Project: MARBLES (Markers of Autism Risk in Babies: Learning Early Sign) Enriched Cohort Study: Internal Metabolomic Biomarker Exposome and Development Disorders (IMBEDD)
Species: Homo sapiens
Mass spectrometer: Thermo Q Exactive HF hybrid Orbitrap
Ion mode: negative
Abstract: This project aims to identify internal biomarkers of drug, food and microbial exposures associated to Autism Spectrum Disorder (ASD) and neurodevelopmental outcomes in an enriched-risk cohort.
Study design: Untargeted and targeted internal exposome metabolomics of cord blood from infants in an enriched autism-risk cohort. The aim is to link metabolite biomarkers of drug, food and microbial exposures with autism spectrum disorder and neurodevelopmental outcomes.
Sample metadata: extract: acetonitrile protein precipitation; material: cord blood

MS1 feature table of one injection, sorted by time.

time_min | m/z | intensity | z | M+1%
0.04 | 89.019 | 4.3e4 | - | -
0.05 | 132.954 | 3.9e4 | - | -
0.06 | 117.213 | 1.0e5 | - | -
0.07 | 89.019 | 4.3e4 | - | -
0.07 | 132.954 | 3.4e4 | - | -
0.07 | 142.991 | 4.7e4 | - | -
0.08 | 218.950 | 1.2e5 | - | -
0.08 | 89.030 | 4.1e4 | - | -
0.08 | 117.193 | 2.8e4 | - | -
0.08 | 117.217 | 2.7e4 | - | -
0.09 | 100.946 | 4.4e4 | - | -
0.09 | 117.192 | 3.8e4 | - | -
0.09 | 89.019 | 4.1e4 | - | -
0.10 | 208.935 | 1.1e5 | - | -
0.10 | 132.954 | 3.4e4 | - | -
0.11 | 98.949 | 9.5e4 | - | -
0.11 | 144.046 | 7.1e4 | - | -
0.11 | 141.989 | 3.7e4 | - | -
0.11 | 194.906 | 7.9e4 | - | -
0.11 | 117.232 | 3.0e4 | - | -
0.11 | 117.231 | 2.4e4 | - | -
0.14 | 117.213 | 8.6e4 | - | -
0.14 | 140.997 | 2.2e4 | - | -
0.14 | 117.233 | 3.8e4 | - | -
0.14 | 117.192 | 3.8e4 | - | -
0.16 | 218.950 | 1.5e5 | - | -
0.16 | 89.019 | 4.2e4 | - | -
0.16 | 89.030 | 2.5e4 | - | -
0.16 | 117.213 | 1.1e5 | - | -
0.16 | 157.012 | 9.5e4 | - | -
0.16 | 117.193 | 4.5e4 | - | -
0.17 | 117.211 | 4.4e4 | - | -
0.17 | 117.234 | 3.1e4 | - | -
0.17 | 89.040 | 8.0e4 | - | -
0.18 | 157.012 | 8.7e4 | - | -
0.18 | 194.940 | 2.2e4 | - | -
0.18 | 208.935 | 1.2e5 | - | -
0.18 | 117.193 | 2.4e4 | - | -
0.19 | 194.906 | 7.5e4 | - | -
0.19 | 117.234 | 4.7e4 | - | -
0.20 | 157.012 | 8.5e4 | - | -
0.20 | 150.942 | 2.5e4 | - | -
0.20 | 194.940 | 2.5e4 | - | -
0.20 | 188.940 | 4.8e4 | - | -
0.20 | 117.214 | 1.1e5 | - | -
0.20 | 144.046 | 7.0e4 | - | -
0.21 | 140.913 | 2.4e4 | - | -
0.22 | 142.991 | 4.4e4 | - | -
0.22 | 117.212 | 1.2e5 | - | -
0.22 | 117.233 | 5.0e4 | - | -
0.23 | 89.019 | 2.6e4 | - | -
0.24 | 141.989 | 3.7e4 | - | -
0.24 | 141.018 | 3.1e4 | - | -
0.24 | 176.984 | 3.1e4 | - | -
0.25 | 128.981 | 1.0e5 | - | -
0.25 | 293.176 | 3.3e4 | - | -
0.25 | 194.940 | 2.9e4 | - | -
0.25 | 117.211 | 7.4e4 | - | -
0.26 | 188.940 | 5.5e4 | - | -
0.26 | 100.986 | 5.3e4 | - | -
0.26 | 206.950 | 2.2e4 | - | -
0.27 | 194.906 | 6.7e4 | - | -
0.27 | 117.212 | 9.8e4 | - | -
0.27 | 142.991 | 4.5e4 | - | -
0.27 | 208.921 | 5.5e4 | - | -
0.27 | 140.988 | 2.6e4 | - | -
0.28 | 294.904 | 2.5e4 | - | -
0.28 | 232.979 | 2.2e4 | - | -
0.29 | 117.212 | 9.5e4 | - | -
0.29 | 334.897 | 2.6e4 | - | -
0.29 | 117.210 | 1.2e5 | - | -
0.29 | 228.932 | 4.8e4 | - | -
0.30 | 218.950 | 1.4e5 | - | -
0.30 | 117.232 | 5.8e4 | - | -
0.30 | 117.190 | 4.7e4 | - | -
0.30 | 117.211 | 9.0e4 | - | -
0.30 | 157.012 | 8.8e4 | - | -
0.30 | 208.935 | 1.4e5 | - | -
0.30 | 256.920 | 7.3e4 | - | -
0.30 | 258.917 | 3.2e4 | - | -
0.31 | 142.983 | 1.2e5 | - | -
0.31 | 117.209 | 1.2e5 | - | -
0.31 | 117.232 | 4.5e4 | - | -
0.32 | 157.012 | 9.8e4 | - | -
0.33 | 352.997 | 1.4e5 | 1 | 12
0.33 | 239.049 | 7.6e4 | - | -
0.33 | 356.993 | 6.2e4 | - | -
0.33 | 258.894 | 3.6e4 | - | -
0.33 | 218.730 | 2.7e4 | - | -
0.33 | 380.823 | 6.3e4 | - | -
0.33 | 544.736 | 2.3e4 | - | -
0.34 | 186.930 | 3.3e5 | - | -
0.34 | 351.998 | 8.5e4 | - | -
0.34 | 214.930 | 4.7e4 | - | -
0.34 | 240.088 | 4.5e4 | - | -
0.34 | 498.793 | 3.6e4 | - | -
0.34 | 456.821 | 3.1e4 | - | -
0.34 | 136.953 | 3.1e4 | - | -
0.34 | 232.887 | 2.8e4 | - | -
0.34 | 182.057 | 2.3e4 | - | -
